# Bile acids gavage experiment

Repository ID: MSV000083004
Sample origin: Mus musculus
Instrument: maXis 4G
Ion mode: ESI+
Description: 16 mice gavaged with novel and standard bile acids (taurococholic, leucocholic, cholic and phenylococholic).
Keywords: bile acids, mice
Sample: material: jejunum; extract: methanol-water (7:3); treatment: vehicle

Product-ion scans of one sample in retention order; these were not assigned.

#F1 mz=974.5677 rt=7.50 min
msms <- data.frame(MZ = c(106.0527, 155.0094, 184.0784, 226.9451, 260.0503, 267.2674, 307.1266, 337.2710, 341.3044, 342.3050, 343.2943, 354.2940, 385.2698, 421.2639, 422.2685, 430.8912, 439.2727, 471.2387, 494.2435, 508.2733, 508.3077, 509.3010, 524.3667, 525.3787, 526.3077, 527.3162, 528.2919, 551.1968),
  rel_int = c(11, 10, 7, 3, 9, 6, 4, 4, 100, 24, 4, 5, 4, 21, 6, 3, 5, 6, 3, 8, 17, 7, 13, 5, 41, 8, 4, 4))

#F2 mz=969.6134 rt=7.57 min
msms <- data.frame(MZ = c(88.0376, 98.9861, 106.0495, 174.0995, 214.0493, 260.0528, 267.2735, 269.2148, 285.0116, 341.3049, 342.3057, 343.3041, 351.2538, 354.2971, 421.2691, 422.2708, 469.2953, 490.9291, 508.3005, 509.3097, 522.2481, 524.3690, 525.3757, 526.3088, 527.3169, 528.3308, 543.1585, 643.9999),
  rel_int = c(4, 3, 18, 3, 3, 12, 5, 3, 4, 100, 30, 6, 5, 8, 57, 9, 3, 3, 20, 9, 3, 5, 3, 52, 19, 4, 7, 4))

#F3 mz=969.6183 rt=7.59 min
msms <- data.frame(MZ = c(88.0407, 106.0516, 123.0877, 155.0125, 184.0738, 227.1824, 260.0525, 267.1575, 267.2616, 341.3024, 342.3029, 343.3078, 351.2499, 354.3000, 421.2694, 422.2744, 508.3063, 509.2952, 524.3773, 526.3125, 527.3144, 539.2974, 548.2866, 580.3402, 643.9873, 921.9933, 928.1441),
  rel_int = c(4, 20, 4, 6, 6, 3, 9, 3, 4, 100, 13, 4, 7, 6, 47, 5, 15, 8, 3, 31, 10, 3, 4, 4, 4, 4, 3))

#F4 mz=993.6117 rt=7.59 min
msms <- data.frame(MZ = c(88.0383, 106.0506, 155.0125, 186.0195, 198.9781, 207.9949, 260.0526, 307.1539, 341.3040, 342.3093, 421.1948, 421.2715, 422.2693, 443.2491, 461.2604, 471.2478, 508.3024, 526.3195, 527.3204, 527.3599, 528.3277, 548.2941, 549.3029, 550.3019, 803.4393, 991.4708),
  rel_int = c(5, 20, 11, 5, 5, 7, 5, 8, 69, 21, 7, 30, 13, 6, 13, 17, 24, 43, 11, 5, 8, 100, 17, 7, 5, 7))

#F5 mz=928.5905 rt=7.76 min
msms <- data.frame(MZ = c(88.0401, 89.0597, 106.0508, 155.0085, 173.0216, 196.0401, 216.9151, 242.0373, 260.0506, 267.2685, 315.1538, 341.3025, 342.3092, 343.3080, 354.2963, 421.2696, 422.2347, 422.2782, 423.2788, 461.2554, 508.3006, 509.3130, 526.3063, 527.3175, 528.3331, 529.2467, 548.2953, 571.2797),
  rel_int = c(4, 3, 19, 9, 4, 3, 2, 4, 11, 4, 2, 100, 29, 7, 4, 44, 3, 8, 3, 3, 21, 9, 38, 13, 2, 3, 4, 3))

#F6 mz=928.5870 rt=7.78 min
msms <- data.frame(MZ = c(106.0513, 155.0093, 184.0750, 187.0490, 216.9327, 260.0488, 264.1352, 316.0086, 337.2757, 338.2718, 341.3017, 342.3047, 377.2747, 395.2365, 421.2683, 424.2796, 435.2076, 461.2634, 483.2307, 501.1746, 508.2998, 509.2934, 526.3167, 527.3178, 531.1637, 548.2998, 570.2757, 571.2668),
  rel_int = c(12, 6, 8, 5, 6, 9, 6, 6, 15, 9, 100, 14, 15, 6, 41, 5, 6, 6, 8, 5, 23, 6, 26, 17, 5, 14, 20, 9))

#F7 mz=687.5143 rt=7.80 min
msms <- data.frame(MZ = c(333.2383, 334.2385, 335.2432, 336.2479, 377.2642, 378.2703),
  rel_int = c(100, 19, 4, 3, 48, 12))

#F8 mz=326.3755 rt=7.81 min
msms <- data.frame(MZ = c(184.2050, 186.2207, 187.2246, 326.3758),
  rel_int = c(7, 85, 11, 100))

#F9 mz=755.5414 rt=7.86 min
msms <- data.frame(MZ = c(184.0736, 377.2635, 378.2694, 401.2630, 402.2677, 403.2750),
  rel_int = c(12, 34, 7, 100, 27, 3))

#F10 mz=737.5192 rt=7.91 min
msms <- data.frame(MZ = c(165.1644, 184.0724, 245.0326, 245.2255, 246.2296, 263.2380, 264.2431, 299.0711, 313.0869, 335.1642, 337.2742, 338.2769, 358.2450, 377.2655, 378.2672, 379.2704, 380.2718, 381.1510, 381.2358, 383.2403, 385.1837, 409.1723, 409.2040, 411.1994, 412.2047, 413.2033, 734.5740, 735.5806),
  rel_int = c(6, 67, 6, 33, 7, 45, 12, 9, 16, 7, 22, 10, 6, 65, 100, 76, 35, 8, 14, 12, 10, 9, 6, 74, 9, 31, 19, 7))

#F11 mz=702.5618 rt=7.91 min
msms <- data.frame(MZ = c(184.0736, 337.2701, 347.1934, 348.1974, 348.2848, 349.1934, 349.2885, 350.2926, 377.2635, 378.2649),
  rel_int = c(13, 3, 85, 25, 100, 3, 24, 2, 54, 14))

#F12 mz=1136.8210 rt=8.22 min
msms <- data.frame(MZ = c(749.5027, 750.5101, 806.5648, 807.5668, 808.5807, 809.5830, 810.5910, 811.5924),
  rel_int = c(11, 3, 7, 3, 100, 49, 19, 6))

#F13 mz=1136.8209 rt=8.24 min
msms <- data.frame(MZ = c(181.0897, 483.2394, 570.2341, 749.4896, 751.5574, 806.5496, 807.5887, 808.4598, 808.5779, 809.5788, 809.6668, 810.5800, 811.5757),
  rel_int = c(6, 7, 4, 5, 5, 7, 8, 4, 100, 39, 4, 22, 4))

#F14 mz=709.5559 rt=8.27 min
msms <- data.frame(MZ = c(184.0700, 351.2236, 352.2303, 353.2645, 354.2679, 355.2691, 379.2805, 380.2849, 381.2838),
  rel_int = c(3, 4, 3, 100, 19, 2, 80, 20, 3))

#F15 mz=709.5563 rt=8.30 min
msms <- data.frame(MZ = c(349.2130, 351.2266, 353.2638, 354.2675, 355.2728, 379.2799, 380.2838, 381.2842),
  rel_int = c(3, 6, 100, 21, 3, 87, 23, 3))

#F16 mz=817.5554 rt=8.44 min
msms <- data.frame(MZ = c(137.0532, 146.9816, 177.1102, 184.0736, 185.0751, 197.0347, 325.2132, 379.2822, 380.2875, 445.2025, 451.2401, 456.3072, 457.3000, 458.3248, 459.2520, 461.1801, 461.2621, 462.1926, 462.2627, 483.2442, 484.2429, 755.5340, 815.5690),
  rel_int = c(2, 2, 3, 100, 6, 2, 4, 4, 2, 2, 2, 7, 8, 5, 3, 2, 44, 3, 14, 4, 3, 2, 3))

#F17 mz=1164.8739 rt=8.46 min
msms <- data.frame(MZ = c(146.9796, 223.0876, 473.1551, 751.5427, 806.5818, 807.5854, 808.5778, 809.5784, 810.5925, 811.5755, 845.4327),
  rel_int = c(3, 4, 3, 3, 7, 7, 100, 47, 22, 4, 3))

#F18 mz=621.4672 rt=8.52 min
msms <- data.frame(MZ = c(135.0029, 177.1279, 193.0463, 205.0013, 206.0433, 220.9725, 251.1078, 267.1085, 285.9522, 307.1531, 307.2231, 325.1980, 329.9494, 337.2308, 338.2232, 355.9540, 357.0505, 413.9844, 415.9700, 455.9807, 456.0345, 477.2578, 477.9903, 479.0006, 483.2384, 540.0115, 558.0128, 621.4630),
  rel_int = c(10, 11, 8, 8, 11, 10, 10, 9, 9, 9, 12, 9, 9, 89, 11, 8, 9, 18, 11, 22, 9, 10, 18, 11, 30, 33, 12, 100))

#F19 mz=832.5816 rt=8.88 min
msms <- data.frame(MZ = c(86.0947, 146.9821, 184.0722, 191.1264, 207.9986, 327.2201, 341.3094, 443.2443, 502.3257, 627.5370, 628.5352, 647.4882, 649.5125, 650.5133, 650.5891, 651.5292, 652.5327, 652.5941, 653.5814, 773.5047, 774.5081, 774.5679, 775.5078, 776.5193, 776.5940, 777.5532, 830.5692, 832.5746),
  rel_int = c(10, 100, 30, 4, 7, 5, 7, 8, 11, 8, 4, 10, 59, 30, 10, 18, 6, 9, 4, 46, 16, 8, 20, 5, 7, 4, 5, 81))

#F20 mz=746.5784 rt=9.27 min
msms <- data.frame(MZ = c(84.0940, 107.0827, 134.9998, 175.1078, 176.0520, 177.1164, 184.0717, 185.0746, 237.1012, 243.1509, 265.1086, 267.2683, 270.9753, 294.9354, 314.1456, 323.1308, 360.0243, 387.0076, 408.9052, 447.2288, 477.8978, 501.3485, 569.2305, 597.2487, 601.2146, 605.5449, 606.5367, 744.5208),
  rel_int = c(6, 6, 11, 6, 6, 6, 100, 15, 6, 7, 7, 10, 23, 6, 7, 10, 6, 6, 7, 6, 6, 6, 6, 7, 7, 23, 8, 8))

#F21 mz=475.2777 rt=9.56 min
msms <- data.frame(MZ = c(97.0683, 101.0623, 127.0396, 132.9806, 135.0029, 139.0787, 151.1500, 155.0679, 200.9530, 208.2222, 209.0786, 212.0907, 235.0451, 235.0670, 249.0621, 291.1193, 305.1263, 306.1262, 347.1721, 361.1967, 362.1894, 365.1874, 475.2819),
  rel_int = c(12, 7, 6, 7, 100, 6, 7, 8, 9, 6, 6, 6, 7, 7, 15, 11, 38, 9, 11, 14, 11, 7, 8))

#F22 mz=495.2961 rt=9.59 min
msms <- data.frame(MZ = c(84.0845, 90.9800, 96.0958, 119.0850, 123.0425, 135.0059, 149.0228, 156.9624, 158.9583, 166.0142, 179.0323, 209.1070, 226.8864, 237.0498, 295.1466, 307.1144, 309.8078, 420.2701, 465.2208, 493.3069, 495.2945),
  rel_int = c(8, 5, 6, 6, 6, 6, 5, 8, 5, 5, 5, 5, 8, 5, 5, 6, 5, 5, 13, 7, 100))

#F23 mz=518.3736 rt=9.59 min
msms <- data.frame(MZ = c(135.0019, 244.9748, 247.0134, 249.0689, 291.1523, 303.1549, 305.1266, 306.1319, 361.1891, 362.1948, 417.2525, 418.2577, 419.2579, 473.3137, 474.3410),
  rel_int = c(17, 2, 4, 3, 2, 2, 24, 10, 100, 28, 37, 11, 3, 8, 3))

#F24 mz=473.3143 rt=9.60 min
msms <- data.frame(MZ = c(105.0750, 123.1191, 135.0042, 151.1098, 169.0278, 200.9473, 209.0221, 249.0657, 250.0709, 270.9707, 291.1104, 305.1271, 306.1277, 307.1294, 341.3054, 342.3091, 361.1888, 362.1938, 363.2022, 381.2955, 417.2551, 419.2577),
  rel_int = c(4, 6, 22, 3, 3, 4, 5, 43, 7, 3, 3, 91, 12, 4, 11, 4, 100, 20, 5, 4, 6, 4))

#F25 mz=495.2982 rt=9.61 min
msms <- data.frame(MZ = c(95.0823, 135.0018, 151.1489, 155.0198, 156.9478, 156.9658, 163.0048, 176.0613, 183.0642, 191.0023, 201.1123, 209.0858, 212.9898, 223.0839, 233.1501, 237.1080, 267.1100, 269.1812, 270.3209, 290.8042, 308.1472, 341.3055, 362.1844, 389.2937, 465.2315, 495.2938),
  rel_int = c(5, 17, 8, 4, 5, 13, 6, 5, 6, 5, 5, 5, 5, 5, 4, 8, 5, 5, 5, 5, 6, 5, 8, 4, 8, 100))

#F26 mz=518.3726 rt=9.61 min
msms <- data.frame(MZ = c(121.0986, 135.0000, 176.0616, 184.0710, 197.1150, 229.1024, 249.0671, 251.0742, 305.1277, 306.1308, 361.1911, 362.1922, 417.2497, 418.2560, 441.4612, 453.2378, 457.4138, 473.3075, 474.3222),
  rel_int = c(5, 26, 5, 8, 4, 7, 8, 4, 46, 13, 100, 35, 25, 8, 5, 4, 5, 14, 6))

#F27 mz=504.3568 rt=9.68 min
msms <- data.frame(MZ = c(97.0572, 134.0222, 135.0061, 159.0174, 235.0484, 235.1280, 236.0523, 263.0385, 291.1103, 292.1158, 336.0804, 347.1722, 347.7682, 348.1725, 349.1750, 373.2144, 375.1670, 403.2341, 484.3831),
  rel_int = c(4, 4, 10, 4, 33, 6, 9, 5, 44, 14, 4, 100, 5, 25, 8, 4, 6, 22, 5))

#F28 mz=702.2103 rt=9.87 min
msms <- data.frame(MZ = c(135.0025, 167.0583, 183.0667, 200.9519, 223.0615, 224.0582, 225.0432, 226.9489, 244.9779, 266.9970, 281.0513, 285.0076, 297.0816, 299.0612, 300.0611, 315.0037, 355.0676, 356.0672, 357.0687, 359.0278, 360.0240, 361.0343, 371.1072, 429.0820, 430.0828, 445.1255, 497.2562, 498.2556),
  rel_int = c(12, 8, 10, 8, 73, 13, 29, 12, 8, 15, 11, 46, 15, 44, 17, 11, 100, 25, 22, 45, 22, 13, 9, 14, 9, 8, 21, 10))

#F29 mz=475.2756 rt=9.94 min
msms <- data.frame(MZ = c(90.9775, 107.0892, 110.0677, 123.0860, 135.0041, 145.0987, 151.0772, 163.1121, 172.1310, 202.9903, 205.0478, 213.1281, 235.0489, 258.0161, 270.9753, 271.9773, 278.7820, 291.1142, 292.1273, 337.1796, 347.1758, 348.1778, 361.1618, 473.3467),
  rel_int = c(6, 11, 6, 6, 100, 6, 7, 8, 6, 6, 18, 5, 33, 6, 9, 6, 6, 43, 7, 5, 34, 10, 6, 8))

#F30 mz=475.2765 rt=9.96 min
msms <- data.frame(MZ = c(93.0724, 99.0476, 111.0821, 135.0010, 136.0021, 137.0908, 163.0730, 189.0302, 200.8594, 200.9578, 209.0152, 235.0508, 291.1100, 292.1118, 306.2112, 333.1595, 341.3018, 347.1754, 348.1811, 365.1775, 473.3559, 475.2773),
  rel_int = c(5, 8, 4, 100, 15, 5, 5, 6, 5, 5, 7, 21, 25, 7, 5, 5, 26, 20, 10, 5, 7, 11))

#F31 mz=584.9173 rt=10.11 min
msms <- data.frame(MZ = c(109.1046, 132.9899, 133.0815, 135.0124, 197.0715, 197.1094, 221.1015, 226.9513, 241.0796, 244.9751, 245.9757, 267.1163, 270.9776, 282.2753, 288.9171, 299.2951, 300.3112, 301.3158, 312.0416, 314.0217, 315.0034, 323.1426, 339.0484, 339.1548, 380.9492, 453.2166, 537.5288, 582.3021),
  rel_int = c(28, 32, 33, 27, 27, 33, 27, 36, 30, 100, 29, 31, 68, 39, 32, 34, 54, 28, 37, 41, 39, 26, 32, 37, 29, 27, 33, 27))

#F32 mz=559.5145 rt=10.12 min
msms <- data.frame(MZ = c(81.0717, 135.0033, 140.0675, 158.9627, 164.0814, 165.0484, 165.0710, 165.0977, 175.0340, 181.0843, 195.1289, 197.0680, 216.9182, 217.0313, 219.0403, 226.9504, 251.0748, 253.1497, 281.2862, 336.1747, 359.2524, 377.2974, 385.3077, 445.3244, 501.3862, 557.4369, 559.5127),
  rel_int = c(4, 10, 5, 7, 6, 4, 7, 5, 6, 10, 5, 6, 9, 4, 4, 5, 4, 6, 5, 4, 5, 4, 4, 5, 5, 5, 100))

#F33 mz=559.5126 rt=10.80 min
msms <- data.frame(MZ = c(82.9447, 123.0421, 135.0004, 149.0361, 158.9657, 162.9889, 176.0668, 207.1391, 212.9565, 213.0015, 216.9281, 217.1084, 219.0511, 226.9506, 237.1038, 254.9911, 262.1898, 265.1416, 271.2420, 283.0993, 295.1496, 305.2144, 314.1635, 352.1806, 365.1522, 557.4213, 557.5045, 559.5132),
  rel_int = c(6, 9, 7, 6, 15, 6, 15, 6, 6, 6, 18, 6, 6, 18, 6, 7, 6, 6, 7, 6, 10, 6, 6, 7, 6, 6, 10, 100))

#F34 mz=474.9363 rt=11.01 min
msms <- data.frame(MZ = c(97.1011, 130.0781, 132.9888, 135.0024, 136.0069, 172.1109, 200.9545, 207.1033, 213.0134, 227.0589, 251.0935, 269.0498, 270.9756, 273.1447, 341.2909, 347.1743, 393.2563, 403.2481, 417.1979),
  rel_int = c(5, 6, 7, 100, 10, 5, 9, 6, 5, 5, 5, 5, 23, 5, 6, 8, 5, 7, 5))

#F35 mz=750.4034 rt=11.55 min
msms <- data.frame(MZ = c(113.0612, 135.0029, 140.0731, 164.0832, 175.0316, 193.0849, 226.9506, 257.9690, 270.9843, 312.1649, 349.1349, 349.2365, 365.1924, 368.1494, 385.1656, 395.0426, 395.1851, 406.9474, 598.8540, 709.3785, 710.3835, 711.2183, 711.3945, 712.3931, 747.5920),
  rel_int = c(5, 9, 5, 5, 5, 6, 11, 5, 10, 5, 6, 6, 5, 5, 5, 5, 6, 5, 6, 100, 46, 5, 37, 12, 6))

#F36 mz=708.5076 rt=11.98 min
msms <- data.frame(MZ = c(103.0113, 135.0091, 194.1198, 205.0447, 205.0828, 226.9502, 235.1223, 277.0596, 281.0909, 293.0951, 295.1583, 298.0090, 349.1436, 439.1960, 495.2626, 496.2693, 551.3276, 552.3301, 553.3259, 607.3876, 608.3936, 609.3997, 639.5008, 640.4994, 641.4965, 663.4529, 664.4590, 665.4584),
  rel_int = c(7, 12, 7, 9, 10, 11, 6, 7, 7, 7, 7, 8, 6, 12, 73, 50, 100, 51, 12, 88, 32, 11, 31, 11, 14, 63, 33, 10))

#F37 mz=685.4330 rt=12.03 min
msms <- data.frame(MZ = c(552.3245, 685.4333),
  rel_int = c(1, 100))

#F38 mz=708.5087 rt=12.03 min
msms <- data.frame(MZ = c(193.0806, 439.1989, 440.2152, 495.2623, 496.2667, 497.2740, 551.3276, 552.3311, 553.3354, 607.3898, 608.3951, 609.3960, 639.4921, 663.4526, 664.3582, 664.4560, 665.4572, 708.5020),
  rel_int = c(2, 6, 3, 67, 18, 6, 100, 39, 7, 93, 42, 9, 3, 60, 3, 28, 7, 2))

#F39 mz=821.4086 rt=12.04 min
msms <- data.frame(MZ = c(158.1878, 159.1584, 181.0900, 183.0668, 191.0665, 216.9186, 255.1193, 272.9810, 331.9821, 557.4556, 587.5268, 684.4935, 685.4323, 686.4257, 687.4351, 703.4326),
  rel_int = c(6, 5, 9, 6, 5, 6, 6, 5, 5, 5, 7, 6, 100, 19, 14, 6))

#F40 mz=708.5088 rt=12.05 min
msms <- data.frame(MZ = c(439.2031, 495.2631, 496.2679, 497.2694, 551.3264, 552.3294, 553.3297, 607.3898, 608.3926, 609.3948, 663.3785, 663.4515, 664.4567, 665.4535),
  rel_int = c(6, 70, 21, 4, 96, 37, 9, 100, 40, 7, 3, 64, 32, 6))

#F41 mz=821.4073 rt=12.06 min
msms <- data.frame(MZ = c(103.0109, 135.0017, 151.1386, 157.0783, 158.1535, 158.9588, 161.0259, 218.0479, 234.1085, 398.2364, 415.2876, 452.0854, 515.3132, 685.4363, 686.3512, 686.4385, 687.4504, 703.4382),
  rel_int = c(5, 5, 5, 6, 8, 7, 5, 6, 5, 5, 6, 7, 5, 100, 6, 63, 20, 5))

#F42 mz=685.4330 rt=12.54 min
msms <- data.frame(MZ = c(99.0491, 141.0502, 158.9637, 162.0429, 165.0782, 171.9659, 175.0320, 176.0674, 184.0589, 184.9751, 193.0799, 196.1001, 197.0729, 226.9477, 239.0907, 270.9704, 295.1400, 305.0964, 347.1480, 359.2732, 379.1666, 395.0434, 421.2023, 425.2074, 615.5026, 616.5145, 683.5195, 685.4378),
  rel_int = c(4, 3, 4, 4, 5, 4, 3, 4, 3, 3, 6, 4, 4, 6, 4, 4, 5, 5, 6, 3, 3, 3, 3, 4, 12, 6, 3, 100))

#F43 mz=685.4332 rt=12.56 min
msms <- data.frame(MZ = c(135.0008, 149.0267, 153.0500, 175.0407, 176.0605, 190.0287, 206.0799, 209.0815, 211.0961, 250.1525, 251.1261, 270.9612, 275.1106, 311.1429, 325.1605, 343.1662, 389.2912, 439.1203, 479.1288, 610.3925, 615.4981, 616.4905, 617.4962, 624.5297, 683.3973, 685.4371),
  rel_int = c(12, 4, 3, 4, 3, 4, 3, 5, 6, 3, 4, 4, 3, 6, 4, 4, 4, 4, 4, 4, 24, 16, 5, 4, 4, 100))

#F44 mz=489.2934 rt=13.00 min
msms <- data.frame(MZ = c(90.9779, 97.0663, 123.0418, 123.0800, 134.0175, 135.0043, 137.0966, 148.9993, 158.9648, 173.0540, 175.0333, 175.1152, 176.0642, 193.0775, 209.0810, 217.0474, 219.0215, 223.0971, 237.1060, 245.0435, 285.0288, 341.3064, 353.1555, 471.2821, 487.3003, 487.3519, 487.4146, 489.2935),
  rel_int = c(10, 8, 7, 10, 4, 25, 5, 42, 6, 4, 7, 5, 14, 5, 5, 9, 8, 5, 5, 5, 4, 19, 7, 6, 5, 15, 7, 100))

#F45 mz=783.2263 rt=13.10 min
msms <- data.frame(MZ = c(86.0997, 123.0419, 132.1017, 145.0231, 146.9840, 164.9212, 167.1422, 177.0907, 184.0726, 195.0966, 232.9061, 254.0674, 298.1735, 300.8897, 351.2155, 384.8659, 435.1919, 443.2675, 476.3003, 502.3083, 511.2770, 512.2606, 580.2856, 593.2029, 599.5082, 648.2436, 723.4918, 723.5534),
  rel_int = c(6, 5, 7, 6, 18, 15, 7, 8, 100, 6, 20, 6, 6, 14, 7, 6, 8, 10, 6, 9, 27, 7, 7, 6, 6, 7, 7, 6))

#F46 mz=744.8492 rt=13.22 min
msms <- data.frame(MZ = c(135.0030, 158.9649, 184.0757, 200.9524, 201.9557, 226.9471, 270.9761, 310.9301, 336.9288, 382.9148, 404.9119, 405.9000, 472.8989, 472.9223, 497.2554, 594.0651),
  rel_int = c(5, 4, 16, 100, 7, 11, 5, 4, 27, 4, 17, 4, 4, 7, 4, 3))

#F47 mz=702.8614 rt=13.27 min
msms <- data.frame(MZ = c(158.9654, 226.9498, 227.9556, 294.9383, 362.9242, 430.9120, 497.2544, 565.2416),
  rel_int = c(11, 100, 4, 4, 15, 7, 4, 3))

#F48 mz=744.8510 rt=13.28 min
msms <- data.frame(MZ = c(90.9775, 158.9520, 184.0691, 200.9187, 200.9506, 201.9563, 202.9930, 226.9518, 268.9383, 270.9754, 310.9344, 311.1415, 336.9260, 338.9259, 357.8955, 362.9214, 378.9177, 383.2051, 404.9094, 446.8928, 472.9024, 488.2249, 537.5299, 582.8698, 588.8379, 608.8980, 650.8740, 676.9100),
  rel_int = c(8, 4, 6, 7, 100, 7, 3, 26, 6, 9, 6, 3, 62, 4, 3, 8, 5, 3, 14, 5, 5, 3, 3, 4, 3, 3, 4, 3))

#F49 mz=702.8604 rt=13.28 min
msms <- data.frame(MZ = c(158.9636, 159.9698, 195.0930, 200.9490, 216.9233, 226.9500, 227.9411, 229.9745, 294.9365, 362.8890, 362.9227, 386.8387, 430.8968, 430.9272, 432.8489, 497.2514, 498.9072, 630.8157, 700.2731),
  rel_int = c(16, 3, 4, 3, 5, 100, 3, 2, 5, 4, 20, 2, 3, 4, 3, 6, 3, 2, 2))
